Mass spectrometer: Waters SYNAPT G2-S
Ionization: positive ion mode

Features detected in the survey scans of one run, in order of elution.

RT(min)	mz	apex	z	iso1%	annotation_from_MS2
5.86	715.3644	3.2e4	-	-
5.86	612.8881	1.4e4	-	-
5.86	647.9999	1.1e4	-	-
5.86	648.1676	9.4e3	-	-
5.86	777.8012	7.2e3	-	-
5.92	362.2222	6.8e4	-	-
5.92	569.3145	9.0e3	-	-
5.92	490.2675	6.3e3	-	-
5.92	525.2871	5.9e3	-	-
5.92	199.1260	5.8e3	-	-
5.92	479.2754	5.5e3	-	-
6.00	509.8030	1.9e4	-	-
6.00	512.2805	1.6e4	-	-
6.00	501.2905	1.4e4	-	-
6.07	613.3390	6.7e3	-	-
6.15	562.3423	8.7e4	-	-
6.15	553.8292	8.5e4	2	54
6.15	545.3156	4.0e4	2	60
6.15	556.8068	2.7e4	-	-
6.15	748.3771	2.4e4	-	-
6.15	748.2518	2.2e4	-	-
6.15	258.1500	2.0e4	-	-
6.15	821.6350	9.4e3	-	-
6.15	810.4012	8.3e3	-	-
6.15	221.1388	8.1e3	-	-
6.21	236.1683	2.0e5	1	15
6.21	598.3560	6.4e4	-	-
6.21	104.0712	5.6e4	-	-
6.21	589.8425	2.9e4	-	-
6.21	133.0864	1.1e4	-	-
6.21	171.1205	1.0e4	-	-
6.21	177.1128	8.5e3	-	-
6.21	480.2752	7.4e3	-	-
6.30	523.8014	4.8e4	-	-
6.30	694.4195	1.7e4	-	-
6.30	515.2882	1.5e4	-	-
6.30	233.0788	1.4e4	-	-
6.30	848.8616	6.5e3	-	-
6.36	567.8276	3.2e4	-	-
6.36	849.8328	9.3e3	-	-
6.51	546.3129	3.4e4	2	48
6.51	515.7867	3.2e4	-	-
6.51	537.7990	2.5e4	-	-
6.51	703.5730	5.8e3	-	-
6.57	806.5681	2.6e4	1	45	PC 38:6, C46H80NO8P [M+H]+
6.57	559.8117	2.5e4	-	-
6.57	612.3513	2.1e4	-	-
6.65	828.5516	7.1e3	1	58
6.71	538.2970	2.1e4	2	49
6.71	508.2693	6.7e3	-	-
6.80	293.1728	5.7e3	-	-
6.86	255.1570	7.4e3	-	-
6.86	249.1470	5.9e3	1	18
6.92	307.1886	9.9e3	1	20
6.92	351.2146	7.4e3	-	-
6.92	349.1986	6.7e3	1	34
6.92	309.2046	6.4e3	-	-
7.01	251.1626	9.7e3	1	20
7.07	158.0970	2.0e4	-	-
7.15	213.1470	3.1e4	-	-
7.15	353.2300	2.0e4	1	23
7.15	265.1784	8.3e3	1	24
7.30	261.1105	9.1e4	1	14
7.30	313.1627	2.2e4	-	-
7.30	263.1626	6.3e3	-	-
7.30	163.0761	5.5e3	-	-
7.36	181.1230	8.6e3	-	-
7.36	279.1938	5.9e3	1	21
7.42	250.1786	3.8e4	-	-
7.42	335.2197	2.1e4	1	20
7.42	192.1393	1.3e4	-	-
7.50	333.2040	1.0e4	1	22
7.50	295.2263	8.6e3	1	23
7.56	520.3392	1.1e4	1	36
7.65	271.1884	1.4e4	-	-
7.71	293.2099	1.9e4	1	23
7.79	350.2543	3.8e5	1	26
7.79	171.1207	1.7e4	-	-
7.79	218.1575	1.6e4	-	-
7.79	372.2353	9.2e3	1	32
7.79	375.2143	5.8e3	-	-
7.86	594.3747	9.5e3	1	45
7.92	171.1383	3.5e4	-	-
7.92	339.2509	7.4e3	-	-
7.92	652.4176	6.0e3	-	-
7.92	634.4061	5.7e3	-	-
8.00	387.2509	1.1e4	-	-
8.00	526.2929	1.1e4	-	-
8.00	251.2009	9.7e3	1	20
8.00	690.4950	9.3e3	-	-
8.00	145.1233	6.7e3	-	-
8.06	291.1939	1.6e4	-	-
8.06	718.4638	1.5e4	-	-
8.06	279.1240	7.8e3	-	-
8.06	221.1531	7.4e3	-	-
8.15	453.1672	5.2e4	1	25
8.15	437.1929	4.8e4	1	24
8.15	415.2125	2.4e4	-	-
8.15	792.5655	1.4e4	-	-
8.15	119.0862	1.3e4	-	-
8.15	588.4106	1.1e4	-	-
8.15	566.3993	1.0e4	-	-
8.15	460.2683	8.2e3	-	-
8.15	323.2556	8.2e3	-	-
8.15	666.4334	6.7e3	-	-
8.15	502.2913	5.9e3	1	33
8.21	332.3316	6.5e4	-	-	C23H42N+
8.21	748.5396	2.0e4	-	-
8.21	286.3108	1.6e4	1	21
8.21	661.4587	1.3e4	-	-
8.21	544.3848	1.2e4	-	-
8.21	683.4718	9.1e3	-	-
8.21	706.4638	7.4e3	1	52
8.21	337.2142	5.6e3	-	-
8.29	321.2404	3.8e4	1	22
8.29	617.4320	2.1e4	2	54
8.29	704.5130	1.7e4	-	-
8.29	639.4457	1.3e4	2	67
8.29	337.2351	1.3e4	-	-
8.29	704.4482	1.2e4	1	53
8.29	636.4220	1.2e4	1	44
8.29	294.3157	1.1e4	1	24
8.29	500.3600	9.2e3	-	-
8.29	620.4117	6.1e3	-	-
8.29	249.1840	5.7e3	-	-
8.36	650.4380	4.3e4	1	40
8.36	616.4617	2.9e4	-	-
8.36	337.3216	2.7e4	1	22
8.36	573.4069	2.7e4	2	50
8.36	595.4196	2.2e4	2	57
8.36	690.4795	1.7e4	2	63
8.36	522.3553	1.2e4	-	-
8.36	712.4927	1.2e4	2	82
8.36	575.8846	1.2e4	2	77
8.36	597.8982	9.4e3	2	73
8.36	672.4200	7.7e3	1	53
8.36	734.5059	7.5e3	-	-
8.36	543.3816	6.1e3	-	-
8.36	170.0969	5.9e3	-	-
8.42	175.1337	3.9e5	-	-
8.42	355.2887	2.0e5	-	-
8.42	806.5743	3.6e4	1	42
8.42	646.4531	2.7e4	2	69
8.42	668.4670	2.5e4	2	68
8.42	529.3810	2.5e4	2	57
8.42	551.3942	2.2e4	2	65
8.42	367.2453	1.4e4	-	-
8.42	532.3615	8.9e3	-	-
8.42	662.4391	6.3e3	-	-
8.50	602.4276	4.3e4	2	67
8.50	718.5297	4.0e4	-	-
8.50	624.4409	3.3e4	2	63
8.50	762.5559	2.9e4	-	-
8.50	737.5007	1.8e4	-	-
8.50	604.9058	1.8e4	2	70
8.50	507.3681	1.8e4	-	-
8.50	485.3552	1.6e4	-	-
8.50	626.9186	1.4e4	2	84
8.50	763.5260	6.4e3	-	-
8.57	580.4149	4.8e4	2	58
8.57	674.5037	3.9e4	-	-
8.57	558.4019	3.8e4	2	60
8.57	675.4741	3.3e4	2	75
8.57	319.2247	2.9e4	1	23
8.57	697.4875	2.9e4	2	75
8.57	582.8927	2.0e4	2	65
8.57	719.5014	2.0e4	2	68
8.57	679.4609	1.5e4	-	-
8.57	700.4680	8.4e3	-	-
8.57	495.3431	7.2e3	-	-
8.57	722.4833	6.4e3	-	-
8.65	653.4620	4.4e4	2	72
8.65	536.3891	4.0e4	-	-
8.65	820.5975	3.7e4	-	-
8.65	279.2322	2.8e4	1	19
8.65	655.9396	1.7e4	2	102
8.65	677.9527	1.3e4	2	93
8.65	572.4029	1.2e4	-	-
8.65	561.3808	1.1e4	-	-
8.65	792.5454	8.5e3	1	46
8.65	329.2507	7.5e3	-	-
8.71	609.4359	5.0e4	2	67
8.71	631.4491	4.5e4	2	67
8.71	514.3754	2.7e4	-	-
8.71	726.5086	2.3e4	2	95
8.71	633.9266	1.9e4	2	75
8.71	748.5217	1.8e4	-	-
8.71	139.9886	1.7e4	-	-
8.71	612.4168	1.6e4	-	-
8.71	506.3632	1.3e4	-	-
8.71	608.3911	1.0e4	-	-
8.71	424.3186	9.7e3	-	-
8.71	601.4227	8.8e3	-	-
8.71	729.4915	7.4e3	-	-
8.71	702.4695	5.8e3	-	-
8.80	587.4230	5.0e4	2	69
8.80	682.4825	4.8e4	2	76
8.80	704.4958	3.0e4	2	77
8.80	567.8882	2.2e4	2	76
8.80	589.9004	2.2e4	2	69
